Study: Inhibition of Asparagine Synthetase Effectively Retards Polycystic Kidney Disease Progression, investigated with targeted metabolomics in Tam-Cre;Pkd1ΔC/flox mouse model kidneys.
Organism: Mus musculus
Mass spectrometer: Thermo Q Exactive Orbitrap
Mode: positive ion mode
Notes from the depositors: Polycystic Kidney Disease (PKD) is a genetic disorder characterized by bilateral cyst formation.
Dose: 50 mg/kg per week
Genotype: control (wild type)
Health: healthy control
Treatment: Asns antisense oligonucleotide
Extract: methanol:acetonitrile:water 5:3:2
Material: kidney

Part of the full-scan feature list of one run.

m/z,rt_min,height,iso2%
305.269,2.45,8.6e4,-
516.353,2.46,7.5e5,-
521.309,2.46,1.6e5,-
570.421,2.46,1.6e5,-
766.532,2.46,1.0e5,-
727.500,2.46,2.2e5,-
414.358,2.46,1.5e5,-
380.301,2.46,1.4e5,-
524.275,2.46,1.1e5,-
662.448,2.46,8.8e4,-
478.322,2.47,1.7e6,6
502.293,2.47,9.7e5,6
472.327,2.47,8.6e5,-
477.282,2.47,2.9e5,-
705.487,2.47,2.3e5,-
526.395,2.47,2.1e5,-
690.482,2.47,1.8e5,-
371.277,2.47,1.7e5,-
482.369,2.47,2.4e5,-
668.469,2.47,1.9e5,-
322.295,2.47,1.5e5,-
685.952,2.47,1.4e5,-
722.505,2.47,1.4e5,-
618.421,2.47,1.4e5,-
327.251,2.47,1.1e5,-
428.301,2.47,5.6e5,-
70.065,2.47,2.5e5,-
433.256,2.47,2.3e5,-
683.474,2.47,2.3e5,-
678.479,2.47,1.8e5,-
487.324,2.47,1.6e5,-
425.215,2.48,4.9e5,-
394.316,2.48,2.3e5,-
661.461,2.48,2.2e5,-
438.342,2.48,2.0e5,-
315.174,2.48,2.0e5,-
443.298,2.48,1.8e5,-
646.455,2.48,1.7e5,-
144.982,2.48,1.2e6,-
399.272,2.48,2.7e5,-
634.453,2.48,2.6e5,-
574.395,2.48,1.6e5,-
624.442,2.48,1.4e5,-
440.385,2.48,1.2e5,-
355.245,2.49,1.7e5,-
384.274,2.49,1.7e5,-
602.429,2.49,1.2e5,-
350.290,2.49,1.1e5,-
389.230,2.49,1.0e5,-
641.926,2.49,8.6e4,-
639.448,2.49,2.9e5,-
590.426,2.49,2.6e5,-
646.957,2.49,9.1e4,-
617.435,2.50,2.5e5,-
530.369,2.50,1.7e5,-
580.416,2.50,1.5e5,-
619.912,2.50,8.5e4,-
546.400,2.50,2.9e5,-
586.453,2.50,9.5e4,-
637.494,2.51,2.9e5,-
507.329,2.51,1.4e5,-
597.899,2.51,1.1e5,-
558.905,2.51,9.5e4,-
502.374,2.51,3.1e5,-
458.348,2.51,2.9e5,-
595.421,2.51,2.9e5,-
542.426,2.51,1.6e5,-
486.343,2.51,1.6e5,-
352.230,2.51,1.0e5,-
573.408,2.52,3.4e5,-
463.303,2.52,1.5e5,-
790.537,2.52,1.1e5,-
575.886,2.52,9.8e4,-
190.135,2.52,5.3e5,-
414.321,2.52,2.1e5,-
498.400,2.52,1.6e5,-
558.403,2.52,1.4e5,-
419.277,2.52,1.4e5,-
163.112,2.52,1.2e5,-
551.395,2.52,3.4e5,-
514.377,2.52,1.4e5,-
536.390,2.52,1.4e5,-
553.873,2.52,1.2e5,-
370.295,2.52,1.1e5,-
442.316,2.52,9.7e4,-
454.374,2.53,1.7e5,-
529.382,2.53,3.4e5,-
531.860,2.53,1.2e5,-
111.020,2.54,8.4e5,-
410.348,2.54,1.8e5,-
492.865,2.54,9.4e4,-
415.303,2.54,8.8e4,-
285.334,2.54,6.0e5,-
507.369,2.54,4.4e5,-
509.846,2.54,1.0e5,-
371.277,2.54,1.0e5,-
366.321,2.55,1.6e5,-
463.131,2.55,1.3e5,-
480.157,2.55,9.2e4,-
485.356,2.55,5.7e5,-
470.350,2.55,1.9e5,-
322.295,2.55,1.7e5,-
327.251,2.55,1.6e5,-
492.364,2.55,1.5e5,-
305.269,2.55,1.4e5,-
487.834,2.55,1.2e5,-
850.251,2.56,3.6e5,-
853.250,2.56,1.3e5,-
448.337,2.56,8.5e4,-
144.982,2.56,1.3e6,-
463.343,2.56,4.6e5,-
465.820,2.56,1.4e5,-
99.014,2.56,8.5e4,-
441.330,2.57,2.0e5,-
443.807,2.57,1.6e5,-
302.215,2.57,8.5e4,-
224.056,2.57,1.9e5,-
689.524,2.58,1.0e5,-
533.403,2.58,8.9e4,-
554.393,2.58,3.5e5,-
820.598,2.58,1.1e5,-
746.563,2.58,1.0e5,-
531.408,2.59,2.1e6,-
644.495,2.59,6.9e5,9
776.576,2.59,1.4e5,-
569.364,2.59,1.3e5,-
576.466,2.59,1.1e5,-
649.450,2.59,1.0e5,-
98.512,2.59,1.3e6,-
600.468,2.60,1.3e6,6
553.390,2.60,1.0e6,-
378.321,2.60,3.5e5,-
605.424,2.60,1.9e5,-
528.309,2.60,9.1e4,-
819.069,2.60,8.5e4,-
556.442,2.60,2.1e6,7
532.411,2.60,6.9e5,-
561.397,2.60,3.2e5,-
851.252,2.60,2.8e5,-
100.063,2.60,2.0e5,-
733.557,2.60,1.3e5,-
121.064,2.60,1.3e5,-
682.364,2.60,1.2e5,-
658.510,2.60,8.9e4,-
654.332,2.61,1.3e6,7
637.305,2.61,4.8e5,-
659.288,2.61,3.0e5,-
680.348,2.61,1.4e5,-
533.345,2.61,1.0e5,-
202.135,2.61,5.8e5,-
517.371,2.61,5.1e5,-
688.521,2.61,3.0e5,-
218.130,2.61,9.8e4,-
489.319,2.62,9.6e4,-
818.062,2.62,9.0e4,-
473.345,2.63,9.3e5,-
564.429,2.63,1.3e5,-
794.567,2.63,1.2e5,-
111.522,2.63,1.1e5,-
407.279,2.63,9.1e4,-
398.232,2.63,8.6e4,-
429.319,2.63,1.6e6,3
363.310,2.63,5.0e5,-
385.292,2.64,8.0e5,-
70.065,2.64,3.1e5,-
140.118,2.64,2.2e5,-
101.108,2.64,1.8e5,-
125.107,2.64,1.7e5,-
407.337,2.64,1.4e5,-
114.103,2.64,1.3e5,-
154.134,2.64,1.1e5,-
180.124,2.64,9.9e4,-
428.373,2.64,2.3e6,-
380.337,2.64,2.2e6,2
478.293,2.64,1.6e5,-
569.385,2.64,1.0e5,-
408.368,2.64,1.0e5,-
98.512,2.65,1.3e6,-
179.093,2.65,5.4e5,-
427.245,2.65,1.0e5,-
128.118,2.65,1.3e6,-
136.087,2.65,3.2e5,-
96.068,2.65,2.2e5,-
135.079,2.65,1.2e5,-
137.082,2.65,1.1e5,-
87.092,2.66,1.4e6,-
97.076,2.66,1.0e6,-
123.079,2.66,8.1e5,-
122.071,2.66,5.0e5,-
95.061,2.66,4.9e5,-
98.071,2.66,3.1e5,-
138.103,2.66,2.5e5,-
107.061,2.66,1.9e5,-
109.076,2.66,1.7e5,-
138.066,2.66,1.4e5,-
115.087,2.66,1.4e5,-
72.044,2.66,1.2e5,-
111.522,2.66,9.1e4,-
304.300,2.66,4.1e5,-
339.345,2.66,4.1e5,-
